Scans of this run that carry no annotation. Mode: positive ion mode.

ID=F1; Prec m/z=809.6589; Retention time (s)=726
m/z:80.946 ab:5, m/z:184.074 ab:100, m/z:185.076 ab:14, m/z:628.445 ab:6, m/z:769.682 ab:7, m/z:806.647 ab:15
m/z:807.572 ab:7, m/z:807.621 ab:11, m/z:807.663 ab:7, m/z:809.657 ab:10
//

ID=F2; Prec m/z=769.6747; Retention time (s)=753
m/z:189.090 ab:17, m/z:197.011 ab:76, m/z:213.006 ab:37, m/z:214.984 ab:28, m/z:229.001 ab:83, m/z:232.997 ab:37
m/z:247.013 ab:37, m/z:281.103 ab:35, m/z:435.279 ab:24, m/z:769.670 ab:100
//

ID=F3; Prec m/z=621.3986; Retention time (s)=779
m/z:114.073 ab:54, m/z:195.098 ab:80, m/z:351.966 ab:77, m/z:352.961 ab:41, m/z:411.986 ab:48, m/z:455.985 ab:43
m/z:477.978 ab:49, m/z:478.992 ab:62, m/z:540.009 ab:100
//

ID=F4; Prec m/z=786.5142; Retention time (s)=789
m/z:164.003 ab:11, m/z:184.040 ab:7, m/z:184.074 ab:100, m/z:264.843 ab:10, m/z:359.035 ab:7, m/z:363.292 ab:10
m/z:643.471 ab:10, m/z:645.485 ab:9, m/z:647.491 ab:9, m/z:649.518 ab:14
//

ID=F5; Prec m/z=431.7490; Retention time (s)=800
m/z:86.095 ab:15, m/z:140.983 ab:10, m/z:163.016 ab:25, m/z:184.071 ab:100, m/z:189.006 ab:15, m/z:195.039 ab:11
m/z:199.000 ab:10, m/z:209.010 ab:10, m/z:262.046 ab:10, m/z:419.255 ab:19
//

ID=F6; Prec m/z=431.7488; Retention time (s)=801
m/z:124.998 ab:28, m/z:163.012 ab:34, m/z:170.991 ab:14, m/z:184.073 ab:100, m/z:189.010 ab:13, m/z:213.025 ab:15
m/z:215.031 ab:15, m/z:249.018 ab:14, m/z:382.167 ab:27, m/z:419.257 ab:27
//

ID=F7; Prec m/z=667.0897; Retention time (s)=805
m/z:208.863 ab:5, m/z:347.926 ab:4, m/z:391.753 ab:3, m/z:479.210 ab:3, m/z:539.999 ab:11, m/z:541.039 ab:4
m/z:621.783 ab:4, m/z:622.038 ab:100, m/z:622.936 ab:4, m/z:623.036 ab:21
//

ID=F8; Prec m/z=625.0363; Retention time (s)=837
m/z:393.974 ab:4, m/z:413.980 ab:3, m/z:415.978 ab:3, m/z:455.986 ab:3, m/z:475.994 ab:3, m/z:477.989 ab:5
m/z:540.006 ab:13, m/z:558.017 ab:4, m/z:622.030 ab:100, m/z:623.033 ab:26
//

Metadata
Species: Mus musculus
Mass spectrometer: maXis
Study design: Blood samples from antibiotic-treated mice were profiled by mass spectrometry.
Sample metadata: method: maXis qTOF; material: blood
Title: Antibiotic Mice blood 2.11.19
Keywords: antibiotics
